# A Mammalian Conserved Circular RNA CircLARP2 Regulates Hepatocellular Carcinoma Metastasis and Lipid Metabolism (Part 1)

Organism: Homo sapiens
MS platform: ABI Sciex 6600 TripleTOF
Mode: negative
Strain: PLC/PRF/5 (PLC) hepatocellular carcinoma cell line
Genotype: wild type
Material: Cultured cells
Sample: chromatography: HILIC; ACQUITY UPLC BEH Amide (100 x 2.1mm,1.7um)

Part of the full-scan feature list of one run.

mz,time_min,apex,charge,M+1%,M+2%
482.134,5.75,2.6e3,1,28,-
682.212,5.75,2.1e3,1,38,-
117.688,5.75,1.9e3,-,-,-
407.179,5.75,1.5e3,-,-,-
439.150,5.75,1.2e3,-,-,-
382.049,5.75,1.1e3,-,-,-
394.114,5.75,8.5e2,-,-,-
293.113,5.77,5.4e3,-,-,-
319.095,5.77,5.2e3,-,-,-
205.081,5.77,2.8e3,-,-,-
314.064,5.77,1.9e3,-,-,-
346.125,5.77,1.8e3,-,-,-
333.126,5.77,1.5e3,-,-,-
277.069,5.77,1.4e3,-,-,-
321.105,5.77,1.2e3,-,-,-
252.052,5.77,1.1e3,-,-,-
736.183,5.77,1.0e3,-,-,-
382.056,5.77,1.0e3,-,-,-
564.147,5.77,9.4e2,-,-,-
303.052,5.77,9.2e2,-,-,-
456.133,5.77,9.2e2,-,-,-
485.200,5.78,3.7e3,-,-,-
544.231,5.78,2.7e3,-,-,-
305.080,5.78,2.1e3,-,-,-
336.061,5.78,1.5e3,-,-,-
409.130,5.78,1.2e3,-,-,-
393.100,5.78,1.0e3,-,-,-
390.135,5.78,8.6e2,-,-,-
268.092,5.79,5.4e3,-,-,-
416.212,5.79,3.7e3,-,-,-
127.051,5.80,5.8e3,-,-,-
157.123,5.80,2.1e3,-,-,-
557.148,5.80,1.9e3,-,-,-
549.085,5.80,1.8e3,-,-,-
912.473,5.80,1.0e3,-,-,-
78.958,5.81,5.4e3,-,-,-
131.082,5.81,2.9e3,-,-,-
330.020,5.81,2.0e3,-,-,-
527.118,5.81,1.6e3,-,-,-
171.007,5.81,1.4e3,-,-,-
438.086,5.81,1.1e3,-,-,-
402.054,5.81,1.0e3,-,-,-
267.077,5.81,8.7e2,-,-,-
395.085,5.81,8.4e2,-,-,-
152.995,5.82,4.6e3,-,-,-
501.193,5.82,4.3e3,-,-,-
244.280,5.82,1.2e3,-,-,-
244.098,5.83,3.9e3,-,-,-
813.421,5.83,1.7e3,1,46,-
185.094,5.83,1.6e3,-,-,-
315.134,5.83,1.4e3,-,-,-
350.084,5.83,1.2e3,-,-,-
215.101,5.83,1.1e3,-,-,-
328.088,5.83,9.6e2,-,-,-
983.519,5.84,4.9e3,1,57,18
158.008,5.84,1.9e3,-,-,-
357.174,5.84,1.7e3,-,-,-
356.107,5.84,1.5e3,-,-,-
321.077,5.84,1.5e3,-,-,-
343.123,5.84,1.3e3,-,-,-
347.154,5.84,9.7e2,-,-,-
237.047,5.84,9.2e2,-,-,-
105.019,5.84,8.8e2,-,-,-
337.101,5.86,2.4e3,-,-,-
156.028,5.86,2.3e3,-,-,-
701.421,5.86,1.9e3,-,-,-
196.061,5.86,1.4e3,-,-,-
295.102,5.86,1.4e3,-,-,-
469.240,5.86,9.4e2,-,-,-
171.039,5.87,4.6e3,-,-,-
406.181,5.87,2.7e3,-,-,-
241.091,5.87,1.4e3,-,-,-
73.800,5.87,1.4e3,-,-,-
363.076,5.87,1.3e3,-,-,-
482.138,5.87,1.1e3,-,-,-
564.136,5.87,1.0e3,-,-,-
296.096,5.87,1.0e3,-,-,-
232.014,5.87,9.4e2,-,-,-
373.131,5.87,9.2e2,-,-,-
232.092,5.88,5.1e3,1,11,-
213.018,5.88,3.2e3,-,-,-
372.187,5.88,2.9e3,-,-,-
726.382,5.88,2.2e3,1,35,-
361.174,5.88,1.4e3,-,-,-
181.069,5.88,1.3e3,-,-,-
287.133,5.88,1.1e3,-,-,-
192.032,5.88,1.1e3,-,-,-
116.929,5.88,9.7e2,-,-,-
109.041,5.88,9.4e2,-,-,-
232.011,5.88,9.1e2,-,-,-
247.055,5.88,8.8e2,-,-,-
216.098,5.89,2.6e3,-,-,-
144.067,5.89,2.4e3,-,-,-
137.037,5.89,1.1e3,-,-,-
504.114,5.89,1.0e3,-,-,-
485.308,5.89,9.4e2,-,-,-
279.097,5.90,5.9e3,-,-,-
241.119,5.90,3.7e3,-,-,-
281.111,5.90,3.3e3,-,-,-
303.119,5.90,2.3e3,-,-,-
